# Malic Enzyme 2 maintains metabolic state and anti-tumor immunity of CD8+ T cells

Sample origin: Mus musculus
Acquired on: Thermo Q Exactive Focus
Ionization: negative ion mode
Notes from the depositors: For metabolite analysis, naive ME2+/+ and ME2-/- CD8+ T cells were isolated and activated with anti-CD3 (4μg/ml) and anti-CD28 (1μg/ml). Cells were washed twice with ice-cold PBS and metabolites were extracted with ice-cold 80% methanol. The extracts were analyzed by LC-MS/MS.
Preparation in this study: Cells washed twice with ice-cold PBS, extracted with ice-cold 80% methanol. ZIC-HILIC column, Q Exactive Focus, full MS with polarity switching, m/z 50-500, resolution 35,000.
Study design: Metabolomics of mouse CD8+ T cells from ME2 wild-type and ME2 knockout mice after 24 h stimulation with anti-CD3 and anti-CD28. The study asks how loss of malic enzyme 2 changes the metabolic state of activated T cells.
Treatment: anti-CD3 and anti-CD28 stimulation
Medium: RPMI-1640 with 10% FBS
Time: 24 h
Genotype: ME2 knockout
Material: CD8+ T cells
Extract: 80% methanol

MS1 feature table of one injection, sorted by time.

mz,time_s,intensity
812.547,179,8.3e5
814.563,179,8.2e5
788.547,179,6.8e5
101.061,179,6.1e5
209.046,179,5.2e5
852.614,179,5.1e5
888.578,179,5.0e5
826.599,179,5.0e5
265.075,179,5.0e5
93.398,179,4.8e5
329.234,179,4.6e5
267.091,179,4.3e5
762.531,179,4.3e5
256.192,179,4.2e5
914.594,179,4.1e5
225.150,179,3.7e5
944.640,179,3.6e5
389.116,179,3.1e5
850.599,179,3.0e5
84.009,179,2.8e5
912.578,179,2.6e5
736.494,179,2.6e5
329.095,179,2.5e5
862.562,179,2.4e5
264.158,179,2.3e5
93.509,179,2.3e5
279.081,179,2.2e5
96.288,179,2.1e5
714.510,179,1.9e5
257.176,179,1.8e5
98.025,179,1.8e5
183.103,179,1.8e5
760.495,179,1.7e5
159.103,179,1.6e5
227.129,179,1.4e5
790.562,180,2.0e6
87.009,180,1.6e6
436.284,180,1.2e6
228.161,180,1.2e6
448.308,180,1.1e6
348.276,180,9.8e5
842.557,180,8.7e5
500.279,180,6.9e5
764.547,180,5.6e5
826.562,180,5.5e5
619.290,180,4.8e5
868.573,180,4.4e5
759.567,180,3.5e5
852.578,180,3.5e5
87.045,180,3.2e5
524.280,180,3.2e5
854.593,180,2.8e5
528.311,180,2.7e5
173.119,180,2.4e5
804.578,180,2.3e5
818.556,180,2.2e5
922.582,180,2.2e5
157.087,180,2.0e5
736.515,180,1.7e5
845.576,180,1.4e5
452.279,181,1.9e6
580.363,181,1.3e6
464.316,181,9.7e5
508.342,181,8.6e5
478.295,181,8.4e5
506.326,181,4.0e5
556.327,181,3.8e5
345.240,181,3.6e5
602.348,181,3.5e5
211.011,181,3.4e5
409.237,181,3.0e5
438.300,181,3.0e5
584.359,181,2.9e5
761.583,181,2.7e5
568.363,181,2.4e5
742.541,181,2.1e5
870.587,181,2.1e5
608.395,181,2.0e5
437.268,181,2.0e5
770.536,181,1.9e5
435.253,181,1.7e5
780.557,181,1.7e5
721.483,181,1.6e5
336.328,181,1.6e5
492.347,181,1.6e5
500.470,181,1.5e5
540.332,181,1.5e5
123.902,181,1.5e5
722.490,181,1.5e5
76.970,182,1.6e6
74.991,182,1.2e6
106.041,182,1.1e6
297.135,182,8.2e5
75.009,182,2.5e5
97.041,182,1.8e5
408.236,182,1.3e5
242.104,183,1.6e5
422.329,185,5.3e5
73.030,187,1.8e6
172.958,187,9.1e5
